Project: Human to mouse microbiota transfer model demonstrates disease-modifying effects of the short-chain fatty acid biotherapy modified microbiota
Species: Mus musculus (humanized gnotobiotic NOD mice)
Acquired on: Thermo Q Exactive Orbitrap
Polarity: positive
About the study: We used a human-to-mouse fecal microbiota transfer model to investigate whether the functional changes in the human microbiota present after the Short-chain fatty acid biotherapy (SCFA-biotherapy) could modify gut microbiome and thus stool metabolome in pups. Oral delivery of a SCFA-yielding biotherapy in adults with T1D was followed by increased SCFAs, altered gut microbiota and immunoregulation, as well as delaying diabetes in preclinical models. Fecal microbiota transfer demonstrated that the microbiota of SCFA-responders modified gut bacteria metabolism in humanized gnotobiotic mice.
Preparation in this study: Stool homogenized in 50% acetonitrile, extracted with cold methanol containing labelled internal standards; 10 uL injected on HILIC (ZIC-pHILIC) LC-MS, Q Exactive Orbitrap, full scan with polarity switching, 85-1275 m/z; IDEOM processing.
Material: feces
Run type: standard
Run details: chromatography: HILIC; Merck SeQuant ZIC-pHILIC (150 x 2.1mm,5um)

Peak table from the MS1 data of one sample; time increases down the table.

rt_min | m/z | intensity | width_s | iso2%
13.46 | 452.3575 | 1.2e5 | 9 | -
13.46 | 252.0484 | 8.9e4 | 38 | -
13.48 | 212.0789 | 3.7e5 | 10 | -
13.48 | 88.0756 | 2.3e5 | 9 | -
13.48 | 168.0694 | 1.2e5 | 34 | -
13.48 | 357.2835 | 1.1e5 | 40 | -
13.48 | 679.4519 | 8.8e4 | 8 | -
13.49 | 126.0550 | 9.6e4 | 11 | -
13.49 | 128.0821 | 9.2e4 | 36 | -
13.49 | 350.2679 | 9.0e4 | 8 | -
13.51 | 340.3162 | 1.5e5 | 16 | -
13.51 | 405.1405 | 1.2e5 | 15 | -
13.51 | 198.1858 | 1.0e5 | 49 | -
13.51 | 216.1237 | 9.8e4 | 27 | -
13.53 | 166.0720 | 1.9e5 | 5 | -
13.53 | 277.7315 | 1.4e5 | 12 | -
13.53 | 413.7907 | 1.3e5 | 30 | -
13.54 | 396.8674 | 1.6e5 | 72 | -
13.54 | 231.1343 | 1.2e5 | 17 | -
13.54 | 502.8306 | 1.0e5 | 9 | -
13.54 | 170.0817 | 9.7e4 | 15 | -
13.54 | 682.5211 | 9.0e4 | 6 | -
13.56 | 493.8126 | 1.3e5 | 49 | -
13.56 | 113.0711 | 9.7e4 | 18 | -
13.57 | 217.0472 | 1.5e5 | 5 | -
13.57 | 193.0954 | 1.3e5 | 22 | -
13.59 | 151.0585 | 5.5e5 | 116 | -
13.59 | 147.1688 | 1.3e5 | 46 | -
13.59 | 111.0442 | 1.0e5 | 130 | -
13.59 | 174.1858 | 1.0e5 | 35 | -
13.61 | 418.8481 | 1.7e5 | 49 | -
13.61 | 234.0461 | 1.3e5 | 18 | -
13.61 | 132.9650 | 1.0e5 | 71 | -
13.61 | 174.1129 | 9.7e4 | 74 | -
13.61 | 239.0505 | 9.7e4 | 13 | -
13.62 | 226.9051 | 2.4e5 | 174 | -
13.62 | 340.3268 | 2.2e5 | 10 | -
13.62 | 340.2040 | 1.5e5 | 19 | -
13.62 | 109.0286 | 1.4e5 | 14 | -
13.62 | 373.2586 | 1.1e5 | 54 | -
13.62 | 452.3568 | 9.9e4 | 53 | -
13.64 | 122.0602 | 1.7e5 | 22 | -
13.64 | 702.4968 | 1.4e5 | 27 | -
13.64 | 313.1761 | 1.2e5 | 84 | -
13.64 | 170.1010 | 1.0e5 | 7 | -
13.64 | 348.2581 | 1.0e5 | 10 | -
13.64 | 235.6894 | 1.0e5 | 29 | -
13.65 | 212.1338 | 3.6e5 | 11 | -
13.65 | 195.0873 | 2.5e5 | 15 | -
13.65 | 242.2231 | 1.4e5 | 45 | -
13.65 | 166.1011 | 1.4e5 | 9 | -
13.65 | 166.1134 | 1.3e5 | 14 | -
13.65 | 159.0654 | 1.1e5 | 8 | -
13.65 | 228.1234 | 1.1e5 | 63 | -
13.65 | 343.1544 | 1.1e5 | 76 | -
13.65 | 150.0765 | 9.9e4 | 9 | -
13.67 | 462.3509 | 1.9e5 | 23 | -
13.67 | 161.0916 | 1.6e5 | 47 | -
13.67 | 212.0144 | 1.3e5 | 26 | -
13.67 | 289.0956 | 9.4e4 | 5 | -
13.67 | 365.1753 | 9.0e4 | 15 | -
13.68 | 235.0408 | 1.4e5 | 16 | -
13.68 | 530.8199 | 9.0e4 | 10 | -
13.70 | 121.0399 | 9.8e4 | 16 | -
13.70 | 163.1331 | 9.8e4 | 10 | -
13.72 | 648.8153 | 1.2e5 | 41 | -
13.72 | 208.9388 | 1.1e5 | 14 | -
13.72 | 252.9167 | 1.0e5 | 47 | -
13.73 | 252.1447 | 2.9e5 | 21 | -
13.73 | 122.5474 | 1.4e5 | 51 | -
13.73 | 454.8468 | 1.3e5 | 35 | -
13.73 | 268.1911 | 1.1e5 | 28 | -
13.73 | 186.9126 | 1.0e5 | 28 | -
13.73 | 174.0460 | 9.3e4 | 12 | -
13.73 | 270.8958 | 8.7e4 | 14 | -
13.75 | 564.8329 | 1.4e5 | 95 | -
13.75 | 160.1812 | 9.5e4 | 10 | -
13.75 | 454.3816 | 8.8e4 | 6 | -
13.76 | 440.8298 | 3.2e5 | 89 | -
13.76 | 464.8445 | 1.4e5 | 50 | -
13.76 | 250.1893 | 9.3e4 | 11 | -
13.80 | 153.0743 | 2.3e5 | 93 | -
13.80 | 442.9023 | 1.1e5 | 11 | -
13.80 | 102.0340 | 1.1e5 | 44 | -
13.80 | 105.9538 | 1.1e5 | 8 | -
13.80 | 754.7775 | 8.7e4 | 15 | -
13.81 | 374.8580 | 4.5e5 | 120 | -
13.81 | 182.1182 | 1.7e5 | 37 | -
13.81 | 540.7790 | 1.1e5 | 13 | -
13.81 | 307.2130 | 1.1e5 | 5 | -
13.81 | 127.0868 | 8.9e4 | 30 | -
13.83 | 90.0550 | 4.2e5 | 4 | -
13.83 | 203.0532 | 1.5e5 | 26 | -
13.83 | 228.9018 | 9.3e4 | 16 | -
13.83 | 152.0773 | 8.9e4 | 10 | -
13.84 | 630.7746 | 1.2e5 | 33 | -
13.84 | 326.8840 | 8.9e4 | 25 | -
13.86 | 212.0621 | 3.5e5 | 46 | -
13.86 | 340.1921 | 2.1e5 | 22 | -
13.86 | 166.0641 | 1.5e5 | 30 | -
13.86 | 900.7586 | 1.1e5 | 13 | -
13.86 | 884.7929 | 8.7e4 | 19 | -
13.87 | 358.8797 | 1.5e5 | 56 | -
13.87 | 181.0977 | 9.2e4 | 16 | -
13.89 | 308.8863 | 5.2e5 | 261 | -
13.89 | 340.2943 | 1.9e5 | 12 | -
13.89 | 480.8217 | 1.9e5 | 47 | -
13.89 | 816.7799 | 1.1e5 | 21 | -
13.89 | 373.2587 | 9.4e4 | 30 | -
13.89 | 212.0166 | 8.9e4 | 25 | -
13.91 | 240.1428 | 1.1e5 | 18 | -
13.91 | 732.7977 | 1.1e5 | 25 | -
13.91 | 508.8466 | 1.0e5 | 20 | -
13.91 | 115.1232 | 8.8e4 | 44 | -
13.92 | 166.1013 | 1.7e5 | 6 | -
13.92 | 453.4099 | 1.4e5 | 16 | -
13.92 | 794.7957 | 1.2e5 | 18 | -
13.92 | 164.1076 | 1.2e5 | 37 | -
13.92 | 142.1229 | 1.1e5 | 62 | -
13.92 | 646.7422 | 9.1e4 | 11 | -
13.94 | 157.1703 | 5.1e5 | 60 | -
13.94 | 212.1168 | 4.0e5 | 78 | -
13.94 | 340.3030 | 3.1e5 | 433 | -
13.94 | 227.1991 | 1.2e5 | 7 | -
13.94 | 398.8717 | 8.9e4 | 16 | -
13.95 | 210.1496 | 1.1e5 | 49 | -
13.95 | 216.1238 | 1.0e5 | 7 | -
13.97 | 524.8113 | 1.3e5 | 59 | -
13.97 | 182.1544 | 8.8e4 | 22 | -
13.97 | 401.2476 | 8.7e4 | 9 | -
13.99 | 340.2040 | 1.4e5 | 25 | -
13.99 | 472.3782 | 1.2e5 | 60 | -
13.99 | 608.7943 | 9.2e4 | 23 | -
13.99 | 443.8395 | 8.7e4 | 8 | -
14.00 | 86.0602 | 3.7e5 | 16 | -
14.00 | 292.9090 | 3.0e5 | 79 | -
14.00 | 227.1390 | 1.2e5 | 29 | -
14.00 | 482.8192 | 9.7e4 | 21 | -
14.00 | 315.1592 | 9.0e4 | 21 | -
14.00 | 97.9948 | 9.0e4 | 39 | -
14.02 | 266.0889 | 2.2e5 | 15 | -
14.02 | 652.7590 | 9.0e4 | 18 | -
14.05 | 126.0526 | 2.2e5 | 10 | -
14.05 | 352.8764 | 2.2e5 | 81 | -
14.05 | 302.5655 | 1.1e5 | 33 | -
14.05 | 130.9582 | 1.0e5 | 10 | -
14.07 | 212.0567 | 1.8e5 | 18 | -
14.07 | 166.1090 | 1.2e5 | 11 | -
14.07 | 359.2352 | 1.1e5 | 14 | -
14.07 | 340.1824 | 1.1e5 | 8 | -
14.07 | 173.1288 | 1.1e5 | 49 | -
14.07 | 215.1758 | 9.0e4 | 60 | -
14.08 | 166.0720 | 1.6e5 | 10 | -
14.10 | 205.0689 | 2.9e5 | 15 | -
14.10 | 334.8649 | 2.7e5 | 114 | -
14.10 | 392.2877 | 1.3e5 | 35 | -
14.10 | 626.8306 | 1.0e5 | 16 | -
14.10 | 111.0555 | 9.2e4 | 69 | -
14.10 | 542.8516 | 9.0e4 | 35 | -
14.11 | 88.0757 | 1.9e5 | 8 | -
14.11 | 155.0899 | 1.6e5 | 62 | -
14.11 | 286.8603 | 1.1e5 | 24 | -
14.11 | 163.1333 | 1.0e5 | 35 | -
14.11 | 195.0659 | 9.8e4 | 34 | -
14.13 | 238.1441 | 1.2e5 | 117 | -
14.13 | 244.1912 | 9.6e4 | 29 | -
14.13 | 530.8230 | 9.3e4 | 20 | -
14.15 | 212.1291 | 2.6e5 | 18 | -
14.15 | 174.1129 | 1.2e5 | 28 | -
14.16 | 152.0776 | 8.7e4 | 22 | -
14.18 | 174.1607 | 3.4e5 | 21 | -
14.18 | 213.1234 | 1.2e5 | 19 | -
14.18 | 540.7797 | 1.0e5 | 10 | -
14.19 | 340.3158 | 1.4e5 | 16 | -
14.19 | 166.1063 | 1.3e5 | 25 | -
14.19 | 114.0663 | 1.0e5 | 10 | -
14.19 | 227.1388 | 9.4e4 | 11 | -
14.19 | 196.0973 | 8.7e4 | 78 | -
14.24 | 129.1025 | 1.3e5 | 47 | -
14.24 | 464.8434 | 1.2e5 | 12 | -
14.24 | 212.0126 | 1.0e5 | 44 | -
14.27 | 453.4100 | 1.2e5 | 16 | -
14.27 | 186.9126 | 1.0e5 | 30 | -
14.27 | 380.9759 | 9.7e4 | 11 | -
14.27 | 548.9419 | 9.7e4 | 13 | -
14.29 | 212.1347 | 3.0e5 | 11 | -
14.29 | 340.3386 | 2.1e5 | 12 | -
14.29 | 88.0757 | 2.0e5 | 18 | -
14.29 | 251.0699 | 1.9e5 | 13 | -
14.29 | 166.1134 | 1.3e5 | 9 | -
14.29 | 358.9681 | 1.3e5 | 14 | -
14.29 | 453.2782 | 1.2e5 | 8 | -
14.29 | 180.1030 | 9.3e4 | 31 | -
14.30 | 380.1353 | 1.9e5 | 13 | -
14.30 | 312.9584 | 1.8e5 | 15 | -
14.30 | 402.9587 | 1.5e5 | 18 | -
14.30 | 288.0135 | 1.1e5 | 12 | -
14.30 | 242.9139 | 8.7e4 | 53 | -
14.32 | 318.9755 | 3.0e5 | 15 | -
14.32 | 164.0923 | 3.0e5 | 18 | -
